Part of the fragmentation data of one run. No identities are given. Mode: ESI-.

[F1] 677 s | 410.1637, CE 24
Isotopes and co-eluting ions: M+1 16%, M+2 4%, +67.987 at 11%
61.9870[14] 65.8925[6] 83.0489[29] 92.0766[9] 97.0647[8] 112.0549[7] 121.9004[7] 146.8097[7] 217.2167[8] 296.2954[9] 325.1846[100] 326.1887[35] 410.1609[10]

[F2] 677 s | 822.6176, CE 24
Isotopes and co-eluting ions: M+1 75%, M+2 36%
61.9870[100] 81.0214[4] 92.0746[11] 138.9900[5] 162.0472[6] 166.8589[6] 173.2232[5] 370.2495[6] 501.6649[6] 753.5020[7] 782.3181[8]

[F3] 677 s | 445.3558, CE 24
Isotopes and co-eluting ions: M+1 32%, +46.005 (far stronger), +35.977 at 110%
61.9869[21] 245.2320[29] 356.0336[33] 445.3558[100]

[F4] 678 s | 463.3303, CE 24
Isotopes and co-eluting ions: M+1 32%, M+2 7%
59.0125[100] 61.9871[33] 92.0743[10] 110.9993[5] 146.9648[6] 158.1411[5] 175.1083[7] 292.7272[6] 311.1696[10] 461.3327[34]

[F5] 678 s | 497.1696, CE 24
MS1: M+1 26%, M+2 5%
92.0727[30] 130.0877[12] 141.0297[15] 144.1644[15] 146.9654[15] 164.0010[14] 171.9829[17] 258.9190[15] 399.6549[16] 497.1679[100]

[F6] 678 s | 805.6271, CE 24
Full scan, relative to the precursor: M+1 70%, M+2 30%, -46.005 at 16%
56.9148[19] 73.9832[21] 92.0761[34] 153.9196[21] 165.1687[19] 627.5269[100] 628.5298[48] 658.1243[23] 759.6199[38]

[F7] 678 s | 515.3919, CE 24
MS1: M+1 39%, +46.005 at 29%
59.0466[31] 61.9870[59] 72.8887[35] 76.9215[36] 79.1139[37] 92.0733[51] 311.1690[39] 383.1210[98] 515.3911[100]

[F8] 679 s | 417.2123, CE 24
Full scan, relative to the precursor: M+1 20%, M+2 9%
51.9258[19] 58.9344[20] 59.0124[25] 61.9869[33] 70.9672[26] 87.9711[21] 92.0766[27] 128.9930[29] 146.9651[35] 152.1975[22] 155.9965[25] 222.1295[28] 417.2116[100]

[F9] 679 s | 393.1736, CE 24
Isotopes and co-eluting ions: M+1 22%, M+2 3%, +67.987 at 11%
59.0125[100] 60.0159[5] 61.9872[12] 99.0411[2] 288.3587[2] 311.1696[13] 325.1854[16] 326.1886[3]

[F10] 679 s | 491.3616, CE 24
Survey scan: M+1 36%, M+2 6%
57.9566[57] 61.9871[100] 62.3561[53] 88.5963[68] 144.5105[71] 144.9950[73] 242.3490[64] 416.5746[78]

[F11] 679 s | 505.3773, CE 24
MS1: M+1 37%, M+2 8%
59.0125[100] 61.9871[3] 92.0711[2] 92.0762[3] 105.0349[1] 260.8900[1] 339.1992[3] 445.3568[8] 446.3557[3] 459.3288[26] 460.3328[9]

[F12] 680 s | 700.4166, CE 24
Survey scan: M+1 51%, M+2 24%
61.9870[100] 72.0004[6] 92.0744[15] 207.8311[6] 212.0604[6] 255.2334[9] 294.8665[6] 599.1268[6]

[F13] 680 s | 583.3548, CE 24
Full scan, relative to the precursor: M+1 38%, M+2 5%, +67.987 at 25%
87.9811[15] 204.1581[16] 229.0299[16] 305.1947[18] 391.2344[100] 392.2374[21] 523.3307[22]

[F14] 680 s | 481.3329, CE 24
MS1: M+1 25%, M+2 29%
61.9869[100] 132.0124[41] 136.0393[41] 146.9647[71] 311.1669[50]

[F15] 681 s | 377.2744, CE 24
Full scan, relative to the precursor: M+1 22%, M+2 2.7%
61.9870[100] 92.0716[97] 92.0770[83] 214.7785[52] 280.7174[45]

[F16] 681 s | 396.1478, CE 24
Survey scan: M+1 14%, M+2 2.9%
61.9871[28] 63.9437[4] 83.0490[9] 92.0730[8] 144.9243[5] 311.1695[100] 312.1726[27] 326.1878[6] 334.1701[6] 339.2013[17] 350.8198[7] 373.7789[5] 396.1465[11]

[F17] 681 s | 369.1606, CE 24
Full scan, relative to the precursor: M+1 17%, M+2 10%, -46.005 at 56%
61.9785[23] 61.9870[90] 66.9882[22] 83.0488[22] 233.2837[26] 311.1700[100] 315.0504[26] 339.8646[25]

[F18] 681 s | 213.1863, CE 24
59.0124[9] 61.9871[39] 74.0639[6] 92.0767[8] 94.0636[6] 128.0340[7] 148.0082[6] 167.8720[19] 168.9887[14] 176.0392[7] 180.0336[17] 197.9916[9] 213.1857[100]

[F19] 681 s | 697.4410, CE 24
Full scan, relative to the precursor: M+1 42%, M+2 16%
72.2708[35] 107.6167[40] 119.2271[40] 505.3232[100] 506.3185[43]

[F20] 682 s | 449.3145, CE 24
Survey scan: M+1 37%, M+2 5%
61.9871[100] 96.0517[50] 160.0449[57] 237.9767[62] 434.2688[73]

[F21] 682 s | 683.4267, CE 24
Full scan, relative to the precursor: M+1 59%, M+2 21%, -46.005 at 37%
92.0749[36] 154.1300[19] 158.9749[19] 268.9992[23] 418.9259[23] 505.3208[100] 506.3256[32] 635.1689[21]

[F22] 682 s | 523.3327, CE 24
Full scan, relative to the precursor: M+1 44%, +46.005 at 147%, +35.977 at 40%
61.9871[100] 79.9844[10] 110.0480[13] 146.9653[13] 222.9887[12] 391.2345[85] 392.2386[27] 440.3133[15]

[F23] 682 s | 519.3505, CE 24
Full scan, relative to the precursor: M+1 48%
61.9870[24] 92.0744[40] 146.9656[22] 459.3290[100] 460.3315[45]

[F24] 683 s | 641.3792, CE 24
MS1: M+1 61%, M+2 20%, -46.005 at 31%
61.9871[59] 66.0582[31] 92.0749[49] 411.1269[37] 463.2757[100] 505.3202[85] 511.4008[38] 524.5366[39]

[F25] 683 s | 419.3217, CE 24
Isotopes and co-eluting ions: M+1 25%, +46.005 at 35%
59.0124[100] 63.9804[35] 69.0881[43] 90.0092[40] 120.1103[39] 157.1199[55] 193.9853[44] 214.9967[42] 248.0001[39] 298.1331[42] 309.9341[45]

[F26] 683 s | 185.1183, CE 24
59.0126[36] 61.9871[74] 108.9417[14] 110.8553[13] 115.9198[27] 135.9450[13] 141.0911[16] 149.8996[16] 185.1181[100]

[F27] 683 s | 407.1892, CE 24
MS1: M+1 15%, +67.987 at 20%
61.9869[35] 92.0737[25] 93.9208[13] 107.1430[13] 116.1524[13] 325.1855[82] 339.2010[100] 353.8926[14]

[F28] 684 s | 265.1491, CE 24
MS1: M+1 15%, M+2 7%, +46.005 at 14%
61.9870[35] 83.9650[9] 96.9591[18] 180.0327[18] 191.2294[11] 265.1489[100]

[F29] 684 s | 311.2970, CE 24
183.0130[6] 311.2962[100]

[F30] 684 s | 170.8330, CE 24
59.0125[14] 61.9871[31] 65.9139[3] 89.0231[6] 97.8847[4] 125.8915[34] 127.1118[8] 134.8642[6] 168.8355[22] 168.9890[7] 170.8325[100]

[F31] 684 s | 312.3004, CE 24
61.9869[8] 141.0240[8] 183.0124[26] 312.3000[100]

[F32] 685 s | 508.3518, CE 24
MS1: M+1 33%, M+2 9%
55.9395[4] 59.0126[59] 60.0160[4] 60.9400[4] 61.9871[100] 92.0743[7] 107.9300[5] 143.0819[5] 146.9653[9] 288.3541[5] 308.6834[6]

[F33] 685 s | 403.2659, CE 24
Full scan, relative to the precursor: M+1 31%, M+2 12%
61.9870[29] 92.0755[12] 153.0269[13] 222.8592[13] 250.2064[12] 254.9821[14] 269.0357[27] 403.2648[100]

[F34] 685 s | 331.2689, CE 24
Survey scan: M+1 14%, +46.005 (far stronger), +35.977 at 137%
80.0768[12] 92.0759[14] 113.9369[13] 162.9823[13] 210.0381[14] 331.2683[100]

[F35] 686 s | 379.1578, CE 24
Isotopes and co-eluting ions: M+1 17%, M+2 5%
61.9868[9] 147.8188[7] 160.1197[7] 229.8371[9] 252.1587[7] 283.2642[11] 291.8602[7] 297.1543[22] 299.8875[8] 311.1696[100] 311.2953[10] 312.1738[23]

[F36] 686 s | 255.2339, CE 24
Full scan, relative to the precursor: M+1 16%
253.2201[1] 255.2335[100]

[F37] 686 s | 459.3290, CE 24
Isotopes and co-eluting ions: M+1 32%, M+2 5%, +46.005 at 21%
51.0376[5] 72.0378[1] 146.9654[3] 339.2008[3] 362.1134[1] 459.3282[100]

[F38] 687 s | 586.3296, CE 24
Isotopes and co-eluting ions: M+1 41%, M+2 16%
61.9870[100] 62.9250[3] 92.0749[13] 148.8426[4] 158.9401[4] 189.2240[4] 189.2408[4] 249.8992[5] 315.6608[4] 358.8873[4] 429.0941[5] 479.0708[5]

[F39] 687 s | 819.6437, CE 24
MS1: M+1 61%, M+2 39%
61.9868[29] 66.9169[27] 113.0471[31] 123.9922[26] 179.8127[29] 627.5231[100] 760.6105[40]

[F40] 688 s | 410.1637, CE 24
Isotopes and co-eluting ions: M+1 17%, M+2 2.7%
52.0656[5] 57.0706[5] 61.9869[19] 69.0333[21] 83.0489[6] 92.0745[10] 113.0233[24] 257.0009[6] 325.1847[100] 326.1886[21]

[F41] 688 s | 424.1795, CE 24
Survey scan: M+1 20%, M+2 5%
61.9870[25] 67.0011[5] 92.0745[20] 146.9652[9] 149.0577[6] 325.7469[8] 339.2005[100] 340.2043[22]

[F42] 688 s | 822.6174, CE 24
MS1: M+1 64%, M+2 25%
61.9871[100] 97.0565[7] 146.9656[6] 217.1526[6] 332.9060[6] 442.4066[7] 777.5602[7] 778.6852[8]

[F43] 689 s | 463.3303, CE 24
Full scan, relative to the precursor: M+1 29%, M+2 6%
50.0567[4] 59.0125[100] 61.9871[25] 92.0720[5] 92.0770[5] 146.9656[5] 311.1691[9] 461.3348[12]

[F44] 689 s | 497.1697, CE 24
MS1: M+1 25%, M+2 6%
53.9878[8] 61.9869[31] 92.0724[37] 146.9656[30] 171.9823[17] 497.1664[100]

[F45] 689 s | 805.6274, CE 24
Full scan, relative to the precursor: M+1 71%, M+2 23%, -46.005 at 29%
63.9695[16] 92.0748[48] 99.0870[19] 204.0122[20] 255.2352[26] 627.5220[100] 639.4251[24]

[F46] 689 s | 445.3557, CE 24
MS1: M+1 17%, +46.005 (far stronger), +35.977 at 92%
54.0594[27] 92.0716[37] 92.0766[66] 106.8721[29] 168.1128[27] 249.0297[31] 285.2916[32] 325.1841[61] 445.3549[100]

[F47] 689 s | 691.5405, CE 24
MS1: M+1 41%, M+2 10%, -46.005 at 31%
51.9093[35] 61.9870[40] 95.0252[39] 161.0380[41] 242.8946[51] 278.7057[50] 304.3239[49] 355.3151[47] 449.4077[51] 527.1052[48] 645.5342[100]

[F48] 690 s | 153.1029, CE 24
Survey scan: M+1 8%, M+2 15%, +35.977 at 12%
59.0124[100] 65.9973[51] 81.0446[89] 82.0403[35] 83.0239[71] 92.0742[65] 136.0157[36] 153.1031[49]

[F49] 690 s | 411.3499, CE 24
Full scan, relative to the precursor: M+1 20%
61.9870[27] 69.0331[14] 83.0489[10] 113.0233[21] 146.9653[8] 256.2334[6] 311.1692[12] 325.1855[100] 326.1893[16] 327.1877[7]

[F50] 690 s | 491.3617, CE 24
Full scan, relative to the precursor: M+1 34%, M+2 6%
51.9765[77] 52.9893[73] 61.9869[89] 93.8917[100] 364.1366[88] 383.9602[91] 484.8955[91]

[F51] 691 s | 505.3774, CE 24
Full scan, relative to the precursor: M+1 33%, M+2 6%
59.0125[100] 61.9869[1] 92.0711[2] 92.0760[2] 169.9290[2] 246.8437[1] 292.8880[1] 322.7300[1] 409.4930[2] 445.3553[7] 446.3582[3] 459.3285[16] 460.3315[6]

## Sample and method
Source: Homo sapiens
MS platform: Thermo Q Exactive Orbitrap
Study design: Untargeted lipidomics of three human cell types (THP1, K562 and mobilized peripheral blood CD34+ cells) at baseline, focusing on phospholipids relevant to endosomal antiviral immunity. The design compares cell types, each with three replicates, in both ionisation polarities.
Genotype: IFITM3 overexpression
Material: cultured cells
Strain: K562
This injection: chromatography: Reversed phase; ACQUITY UPLC HSS T3 (150 x 2.1mm,1.8um); group: K562 Oe-IFITM3
Title: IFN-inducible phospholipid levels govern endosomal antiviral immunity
